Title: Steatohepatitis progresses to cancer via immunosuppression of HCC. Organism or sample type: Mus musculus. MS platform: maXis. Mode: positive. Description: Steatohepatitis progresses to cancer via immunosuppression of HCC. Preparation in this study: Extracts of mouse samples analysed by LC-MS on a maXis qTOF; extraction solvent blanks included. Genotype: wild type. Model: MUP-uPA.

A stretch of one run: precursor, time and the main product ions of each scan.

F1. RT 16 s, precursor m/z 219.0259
        mass    rel. int.
=========================
      82.947           10
      84.084           11
     114.068            8
     128.032            8
     129.106            8
     130.078            8
     145.058            6
     149.990            6
     153.005            6
     156.020            7
     177.062           12
     184.059            8
     195.016           13
     219.023          100

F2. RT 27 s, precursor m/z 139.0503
        mass    rel. int.
=========================
      84.083            8
      98.975           54
     106.968            9
     111.971            8
     112.044            4
     116.988           14
     120.037            6
     121.010            6
     121.040           11
     121.063           14
     122.043           13
     134.997            8
     136.034            9
     139.048          100

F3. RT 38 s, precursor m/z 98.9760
        mass    rel. int.
=========================
      97.967            7
      98.511            4
      98.976          100
      99.083            9

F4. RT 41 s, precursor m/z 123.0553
        mass    rel. int.
=========================
      80.050           10
     123.055          100

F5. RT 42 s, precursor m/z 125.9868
        mass    rel. int.
=========================
      79.018            4
      84.961          100
     108.915            7
     115.001           11
     116.962            5
     125.987            8

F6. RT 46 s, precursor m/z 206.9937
        mass    rel. int.
=========================
      84.962           12
      86.078           12
     120.074           11
     130.996           12
     146.971           13
     149.013           12
     150.970           16
     170.090           14
     175.116           13
     176.981           15
     189.104           12
     190.981           12
     200.124           22
     206.993          100

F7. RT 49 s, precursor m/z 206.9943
        mass    rel. int.
=========================
      88.075           12
     131.001           11
     132.052           11
     163.899           11
     175.114           16
     178.956           10
     182.108           10
     189.008           10
     190.049            9
     194.087           13
     199.149           15
     200.121           20
     204.115           13
     206.995          100

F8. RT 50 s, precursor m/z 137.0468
        mass    rel. int.
=========================
      91.051            5
     125.018            7
     126.974            6
     137.045          100

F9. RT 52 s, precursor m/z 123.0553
        mass    rel. int.
=========================
     121.048            6
     123.057          100

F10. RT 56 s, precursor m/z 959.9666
        mass    rel. int.
=========================
     181.012            7
     359.963            9
     498.700            8
     523.093            9
     546.832            9
     548.882            7
     558.480            8
     607.896            9
     612.093            7
     789.935            8
     792.910            8
     825.993            8
     922.002           23
     959.964          100

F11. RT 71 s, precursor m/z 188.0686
        mass    rel. int.
=========================
      84.951            9
      99.979            8
     100.024           13
     102.971           13
     113.061           13
     116.003            9
     131.070           10
     134.994           10
     141.001           16
     143.984           10
     146.973           10
     147.027            8
     160.976            8
     188.068          100

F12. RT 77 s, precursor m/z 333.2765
        mass    rel. int.
=========================
      81.070           12
      95.087           22
     147.022           13
     147.077           14
     153.061           16
     166.075           12
     189.040           16
     201.121           13
     216.984           17
     217.082           16
     292.040           15
     315.165           17
     331.261           89
     333.276          100

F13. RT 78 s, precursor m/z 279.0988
        mass    rel. int.
=========================
     104.033           20
     118.067           11
     133.030           18
     150.055           32
     159.000           11
     177.006           30
     177.954           12
     193.153           11
     195.016           20
     216.067           12
     234.908           13
     255.001           13
     267.977           11
     279.101          100

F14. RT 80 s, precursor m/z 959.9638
        mass    rel. int.
=========================
     246.915            8
     451.955            8
     514.323            9
     584.373            8
     661.428            8
     680.947            8
     684.000            9
     732.804            9
     802.987            9
     883.722            8
     885.107            7
     921.997           36
     957.983           18
     959.964          100

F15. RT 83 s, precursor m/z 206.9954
        mass    rel. int.
=========================
      98.975           18
     125.990           11
     129.071           11
     132.958           12
     146.972           10
     156.984           13
     158.978           10
     164.981           14
     165.005           11
     188.982           11
     191.019           11
     203.132           11
     204.129           11
     206.995          100

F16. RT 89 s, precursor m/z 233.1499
        mass    rel. int.
=========================
     132.100           22
     132.957           14
     142.955            9
     144.957           11
     160.005            8
     160.059           11
     164.988            9
     180.979            8
     191.133            8
     191.978            8
     192.981           21
     202.129            8
     222.012            9
     233.148          100

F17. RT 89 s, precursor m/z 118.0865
        mass    rel. int.
=========================
      98.976           17
     118.088          100

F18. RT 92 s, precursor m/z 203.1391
        mass    rel. int.
=========================
      86.098           25
     100.975           11
     118.945           11
     119.087            9
     132.102           80
     135.062           10
     138.057           16
     156.989            9
     157.131            9
     158.015            9
     175.135           10
     179.974            9
     180.978           10
     203.136          100

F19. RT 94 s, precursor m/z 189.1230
        mass    rel. int.
=========================
      86.097           33
     100.991           13
     110.016            8
     132.102          100
     133.106            7
     137.127            7
     139.982            7
     140.152            7
     143.115           81
     149.019           15
     171.110            9
     175.122            8
     184.992            8
     189.122           88

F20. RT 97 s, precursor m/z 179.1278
        mass    rel. int.
=========================
      86.097          100
      98.967           27
     110.069           16
     119.045           25
     129.101           41
     137.128            9
     139.960           12
     143.085           18
     147.118           43
     149.024           16
     152.056           15
     169.106           19
     174.953           16
     179.127           50

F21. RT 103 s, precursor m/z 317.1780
        mass    rel. int.
=========================
      86.094           60
     129.099           47
     137.037           41
     141.106           45
     148.061          100
     173.126           50
     175.120           46
     183.108           40
     186.101           40
     195.079           39
     221.154           48
     231.144           58
     285.164           39
     306.190           55

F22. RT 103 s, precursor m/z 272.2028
        mass    rel. int.
=========================
      84.082           12
      85.088            8
      86.097           28
     129.101            8
     157.132           20
     175.117           12
     185.133           30
     203.139           10
     235.160           13
     246.171            9
     256.145            7
     262.157            7
     267.139            7
     272.202          100

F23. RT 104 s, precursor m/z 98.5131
        mass    rel. int.
=========================
      76.998           23
      78.000           96
      87.008           82
      96.008          100

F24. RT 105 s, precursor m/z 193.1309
        mass    rel. int.
=========================
      85.912           19
      86.095           94
      99.980           17
     104.062           23
     107.049           17
     113.961           17
     116.985           17
     120.011           23
     130.965           22
     135.042           58
     164.984           54
     174.972           26
     189.000           21
     193.128          100

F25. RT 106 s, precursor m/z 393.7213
        mass    rel. int.
=========================
      84.046           19
      84.082           57
     129.102           21
     130.088           14
     147.108           20
     186.092           13
     226.155           13
     227.128           13
     244.138           14
     309.158           20
     331.175           15
     331.215           16
     371.916           15
     393.726          100

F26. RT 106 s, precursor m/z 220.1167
        mass    rel. int.
=========================
      90.053            6
     100.992            6
     104.055            5
     119.057            5
     130.110            5
     136.066            6
     142.088           11
     155.116            5
     173.131           12
     178.047            8
     202.108           11
     203.114            9
     205.128            6
     220.116          100

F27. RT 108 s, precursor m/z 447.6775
        mass    rel. int.
=========================
     130.090           11
     143.117           10
     147.114            9
     184.075            8
     206.065            8
     231.104            9
     250.119            8
     430.153           29
     434.686           14
     438.668            8
     439.165           69
     439.671           25
     440.161           13
     447.676          100

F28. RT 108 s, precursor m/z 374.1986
        mass    rel. int.
=========================
      86.097           47
     110.073           26
     129.102           26
     130.086           62
     156.073           27
     185.167           43
     196.056           23
     213.164           28
     229.123           39
     246.147           49
     299.053           23
     365.192           40
     372.203           32
     374.200          100

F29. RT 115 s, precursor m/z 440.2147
        mass    rel. int.
=========================
     120.080           14
     143.119           23
     159.112           14
     171.107           20
     207.098           22
     284.140           14
     347.175           13
     355.160          100
     355.674           15
     363.176           14
     386.241           13
     437.245           16
     438.207           15
     440.216           47

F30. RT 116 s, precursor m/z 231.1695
        mass    rel. int.
=========================
      84.082            9
      86.098           13
     116.072            9
     129.105           11
     132.100            7
     164.985            7
     185.165            6
     199.103            6
     207.018            7
     207.804            7
     211.122            7
     214.799            6
     216.981            7
     231.167          100

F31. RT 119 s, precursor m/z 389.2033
        mass    rel. int.
=========================
      84.082           24
      86.098          100
     110.072           35
     129.106           22
     130.107           23
     132.102           50
     147.110           24
     234.146           30
     260.115           21
     354.172           21
     371.202           41
     387.231           27
     387.298           22
     389.200           81

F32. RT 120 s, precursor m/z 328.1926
        mass    rel. int.
=========================
      86.098           47
     129.100           37
     147.108           31
     175.116           35
     213.126           54
     217.122           35
     271.171           45
     290.161           44
     291.130           54
     311.165           47
     311.665           43
     312.170           34
     325.191           30
     328.192          100

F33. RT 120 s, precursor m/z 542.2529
        mass    rel. int.
=========================
     136.075           35
     178.078           11
     223.111           50
     234.148           16
     251.099           17
     300.158           14
     327.165           11
     328.071           13
     350.172           25
     417.201           31
     498.495           16
     507.498           33
     539.758           21
     542.254          100

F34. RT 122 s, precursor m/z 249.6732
        mass    rel. int.
=========================
      86.097          100
      87.102            6
     112.089            3
     113.070            3
     115.086            3
     116.070            5
     140.084            5
     175.118           53
     176.122            8
     185.107            4
     199.180           87
     200.182           13
     227.175           26
     228.178           13

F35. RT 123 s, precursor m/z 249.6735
        mass    rel. int.
=========================
      86.098          100
      87.099            9
     116.075            3
     130.099            3
     140.088            4
     158.091            6
     175.118           37
     176.123            5
     185.106            3
     199.180          100
     200.184           11
     213.124            4
     227.174           41
     228.172            5

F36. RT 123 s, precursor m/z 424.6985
        mass    rel. int.
=========================
     120.080          100
     136.072            5
     173.056            7
     175.118            7
     191.117           15
     219.112           28
     255.143            4
     272.167            5
     343.211           13
     344.214            4
     422.250            4
     422.767            7
     423.142            4
     424.699           53

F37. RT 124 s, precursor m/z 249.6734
        mass    rel. int.
=========================
      86.077            4
      86.098          100
      87.101            6
     120.078            5
     158.094            7
     175.118           38
     176.124            6
     185.101            4
     191.024            6
     199.180           89
     200.183           11
     227.174           48
     228.176            5
     230.154            3

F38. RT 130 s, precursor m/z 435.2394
        mass    rel. int.
=========================
      84.045           26
      86.098           33
     110.072           40
     120.082           25
     129.103           32
     136.074           23
     187.106           45
     203.102           34
     231.099           35
     244.172           22
     354.170           42
     427.915           22
     433.255           28
     435.237          100

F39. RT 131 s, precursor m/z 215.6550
        mass    rel. int.
=========================
      86.098          100
      87.101           12
     130.087           16
     131.952           17
     132.961           40
     142.950           12
     143.115           26
     147.111           43
     150.970           30
     155.974           35
     173.961           19
     173.984           20
     191.971           43
     209.980           15

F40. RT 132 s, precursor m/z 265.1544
        mass    rel. int.
=========================
      84.045            8
      86.097           20
     110.982            4
     120.082          100
     121.067            4
     121.085            6
     138.063            4
     143.117            5
     175.118            5
     197.124            4
     219.150            8
     225.123            4
     229.154            5
     265.152           53

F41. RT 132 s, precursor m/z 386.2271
        mass    rel. int.
=========================
      84.081           21
     102.055           36
     129.103           22
     130.085           20
     136.075           22
     173.131           20
     199.178           23
     201.119           24
     229.153           37
     244.132           24
     270.185           26
     311.157           20
     375.009           18
     386.225          100

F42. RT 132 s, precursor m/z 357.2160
        mass    rel. int.
=========================
      86.097          100
     139.095           25
     143.115           24
     187.109           27
     201.123           26
     209.094           31
     217.129           25
     296.135           34
     301.186           30
     331.204           31
     336.652           23
     355.191           25
     355.212           32
     357.213           27

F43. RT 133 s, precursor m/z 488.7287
        mass    rel. int.
=========================
     120.080           59
     121.084            4
     175.120            5
     177.102            6
     255.147            9
     272.172            5
     276.136           12
     319.180            4
     343.207            6
     347.171           11
     424.697           14
     425.199            7
     458.234            8
     488.728          100

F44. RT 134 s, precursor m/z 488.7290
        mass    rel. int.
=========================
     120.081           55
     121.083            5
     175.117            7
     177.100            5
     255.145            9
     272.173            6
     276.137           14
     343.209           10
     347.168           11
     424.699           17
     453.210            7
     458.239            4
     479.727            3
     488.729          100

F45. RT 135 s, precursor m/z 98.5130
        mass    rel. int.
=========================
      77.998           32
      87.005          100
      90.009           23
      96.007           59

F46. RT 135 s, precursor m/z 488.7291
        mass    rel. int.
=========================
      86.098           19
     120.082           54
     121.084           26
     177.101           15
     229.155           17
     255.145           19
     272.174           15
     276.131           22
     343.208           12
     347.163           11
     424.703           13
     453.206            9
     458.251           13
     488.728          100

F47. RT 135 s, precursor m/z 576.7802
        mass    rel. int.
=========================
     120.082           17
     129.105           17
     130.050           15
     230.119           14
     398.665           15
     418.093           14
     444.209           16
     573.267           14
     573.414           16
     573.570           16
     574.275           20
     574.318           20
     574.771           17
     576.780          100

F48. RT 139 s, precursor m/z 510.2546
        mass    rel. int.
=========================
      86.097           27
     130.086           17
     157.062           12
     175.074           15
     187.117           11
     203.066           41
     260.085           28
     327.165           16
     447.210           11
     458.264           11
     466.741           11
     501.251           11
     508.592           18
     510.254          100

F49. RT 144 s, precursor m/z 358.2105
        mass    rel. int.
=========================
      84.083           49
      86.098           65
      87.057           25
     101.071           36
     201.123          100
     215.139           47
     229.119           45
     243.137           63
     244.109           36
     246.156           25
     309.168           26
     323.854           24
     356.655           23
     356.708           24

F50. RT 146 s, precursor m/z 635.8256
        mass    rel. int.
=========================
      86.095            5
     136.076            5
     137.078            6
     158.091            7
     260.198            8
     326.168            6
     375.226            7
     413.195            5
     627.305            5
     632.295            8
     633.325            6
     633.773            5
     634.290           11
     635.825          100

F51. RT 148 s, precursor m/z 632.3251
        mass    rel. int.
=========================
     155.082           11
     207.114           13
     213.085           13
     213.131           16
     260.083           15
     384.146           16
     399.191           12
     402.160           40
     403.167           18
     489.537           12
     629.069           12
     629.319           30
     630.368           11
     632.325          100

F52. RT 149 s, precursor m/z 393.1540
        mass    rel. int.
=========================
      86.098           84
     138.071           25
     166.062           35
     173.134           27
     201.122           29
     204.085           25
     216.085           94
     233.162           23
     234.067           33
     279.136           28
     280.135           24
     300.118           25
     391.189           23
     393.152          100

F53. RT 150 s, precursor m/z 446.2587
        mass    rel. int.
=========================
      86.096           36
     101.074           11
     132.106            7
     136.073            7
     185.126            6
     199.175            6
     201.123           10
     242.139            6
     414.235           11
     443.751           14
     444.236            7
     444.280            9
     444.749            8
     446.255          100

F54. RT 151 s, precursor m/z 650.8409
        mass    rel. int.
=========================
      86.098           15
     126.056           12
     129.102           10
     185.127           12
     186.084           12
     215.139           13
     240.102            9
     244.163           10
     466.169           13
     483.172            8
     559.286           10
     571.519            9
     647.298           12
     650.841          100

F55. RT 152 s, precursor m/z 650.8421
        mass    rel. int.
=========================
     120.084           16
     157.133           25
     215.147           12
     258.102           11
     281.138           22
     317.093           12
     355.222           12
     357.221           12
     475.115           11
     492.716           11
     535.258           12
     591.304           11
     647.808           11
     650.847          100

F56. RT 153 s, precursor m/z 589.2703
        mass    rel. int.
=========================
      86.096            9
     110.071           14
     157.133           39
     173.130           11
     185.091           10
     185.129           24
     284.190           13
     357.176            9
     585.966            8
     586.265            9
     586.324           18
     587.257           10
     587.326           22
     589.276          100

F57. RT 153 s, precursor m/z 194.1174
        mass    rel. int.
=========================
     120.067            9
     120.081           13
     133.085           10
     135.039           16
     135.081           11
     147.972           10
     148.987           13
     150.932            9
     153.978           16
     177.003           11
     181.072           17
     182.069            9
     188.123           14
     194.115          100

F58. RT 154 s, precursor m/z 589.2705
        mass    rel. int.
=========================
      86.097           35
     157.131           25
     185.129           24
     215.138           20
     261.147           15
     504.743           16
     533.131           18
     585.837           18
     586.314           18
     586.347           24
     586.619           22
     587.334           32
     587.632           18
     589.268          100

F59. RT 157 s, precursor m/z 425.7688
        mass    rel. int.
=========================
      86.097           21
     110.071           35
     120.084           12
     136.075           15
     211.146           12
     215.138           18
     229.152           17
     292.129            9
     325.671            9
     423.150            9
     423.903           13
     424.211           10
     424.252           14
     425.768          100

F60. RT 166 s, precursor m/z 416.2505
        mass    rel. int.
=========================
      86.098           49
     102.056           32
     116.069           36
     129.100           34
     130.086           29
     159.094           32
     161.094           56
     175.118           28
     189.089           82
     199.179           33
     288.206           47
     300.111           27
     414.263           32
     416.253          100
